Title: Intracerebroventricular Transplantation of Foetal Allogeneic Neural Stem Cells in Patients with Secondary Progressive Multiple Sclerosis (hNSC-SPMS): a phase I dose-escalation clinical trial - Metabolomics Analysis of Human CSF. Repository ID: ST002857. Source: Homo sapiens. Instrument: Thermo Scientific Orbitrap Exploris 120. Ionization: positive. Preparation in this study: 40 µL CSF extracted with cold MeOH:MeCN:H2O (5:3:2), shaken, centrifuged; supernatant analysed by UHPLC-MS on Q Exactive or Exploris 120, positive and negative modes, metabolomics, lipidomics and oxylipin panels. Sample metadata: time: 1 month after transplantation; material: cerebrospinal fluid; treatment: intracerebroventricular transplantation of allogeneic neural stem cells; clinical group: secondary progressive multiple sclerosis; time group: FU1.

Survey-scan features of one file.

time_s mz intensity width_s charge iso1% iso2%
135 422.288 5.7e4 16 - - -
135 318.240 5.4e5 1 1 20 -
135 290.209 5.4e5 1 - - -
135 385.201 3.7e5 1 - - -
135 402.228 3.6e5 1 - - -
135 268.227 3.0e5 1 - - -
135 327.178 1.0e5 1 - - -
136 278.248 4.9e5 1 1 21 -
136 281.138 3.4e5 1 - - -
136 392.314 1.6e5 2 1 19 -
136 275.125 1.1e5 1 - - -
136 307.224 9.1e4 1 - - -
136 305.209 7.4e4 8 - - -
136 243.084 6.1e4 2 - - -
136 506.087 6.0e4 4 - - -
136 269.175 5.0e5 1 - - -
136 286.201 3.9e5 1 - - -
136 257.115 3.5e5 1 - - -
136 241.102 2.7e5 1 - - -
136 291.157 2.6e5 1 - - -
136 235.133 2.0e5 1 - - -
136 253.180 8.2e4 1 - - -
136 141.959 8.2e5 2 - - -
136 298.082 8.2e5 1 - - -
136 224.063 8.2e5 1 - - -
136 234.162 6.7e5 1 1 12 -
136 299.062 6.2e5 1 - - -
136 135.003 3.8e5 1 - - -
136 310.235 3.5e5 1 - - -
136 281.051 2.5e5 1 - - -
136 159.969 2.3e5 2 - - -
136 322.078 2.1e5 1 - - -
136 87.092 1.8e5 4 - - -
136 180.990 1.6e5 2 - - -
136 369.012 1.6e5 1 - - -
136 264.090 1.2e5 1 - - -
136 140.068 1.2e5 2 - - -
136 300.061 1.1e5 1 - - -
136 186.981 9.6e4 2 - - -
136 80.948 9.2e4 1 - - -
136 410.016 8.6e4 1 - - -
136 181.988 8.3e4 2 - - -
136 138.995 7.3e4 2 - - -
136 410.039 6.2e4 1 - - -
136 458.982 5.7e4 1 - - -
136 183.986 5.3e4 2 - - -
136 113.071 7.1e5 1 - - -
136 85.076 6.9e5 2 - - -
136 124.087 5.3e5 2 - - -
136 83.060 4.4e5 2 - - -
136 337.105 4.1e5 1 1 26 -
136 99.055 3.7e5 2 - - -
136 128.118 3.1e5 2 - - -
136 140.082 2.5e5 2 - - -
136 338.074 2.3e5 1 - - -
136 339.072 2.2e5 1 - - -
136 126.103 1.7e5 4 - - -
136 390.994 1.6e5 1 1 16 -
136 307.248 1.5e5 1 - - -
136 332.120 1.5e5 1 - - -
136 101.071 1.3e5 4 - - -
136 198.185 1.3e5 1 - - -
136 110.071 1.3e5 4 - - -
136 315.093 1.3e5 1 - - -
136 352.321 1.2e5 2 - - -
136 123.079 9.3e4 2 - - -
136 112.087 9.3e4 2 - - -
136 324.274 8.1e4 1 - - -
136 356.352 7.1e4 3 - - -
136 155.129 6.0e4 2 - - -
136 98.071 4.9e4 2 - - -
137 367.246 8.1e5 2 1 23 -
137 249.182 5.1e5 1 - - -
137 236.110 4.8e5 1 - - -
137 227.201 2.2e5 1 - - -
137 179.154 1.8e5 1 - - -
137 327.253 1.6e5 3 1 20 -
137 505.087 1.5e5 4 - - -
137 307.188 1.4e5 3 1 16 -
137 231.135 1.2e5 1 - - -
137 347.183 7.7e4 1 - - -
137 373.256 7.1e4 1 - - -
137 841.158 6.8e4 4 - - -
137 259.167 6.4e4 2 - - -
137 402.358 5.6e4 3 - - -
137 217.162 5.3e4 3 - - -
137 362.290 5.2e4 3 - - -
137 285.204 4.3e5 1 - - -
137 180.081 1.6e5 1 - - -
137 433.047 1.4e5 2 - - -
137 163.098 1.1e5 2 - - -
137 857.186 9.1e4 3 - - -
137 415.037 8.4e4 3 1 34 -
137 299.258 2.2e5 1 - - -
137 281.248 1.1e5 1 - - -
137 129.128 9.1e4 1 - - -
137 179.093 7.1e4 4 - - -
137 361.233 5.0e5 1 - - -
137 284.549 2.9e5 1 - - -
137 481.061 1.9e5 1 - - -
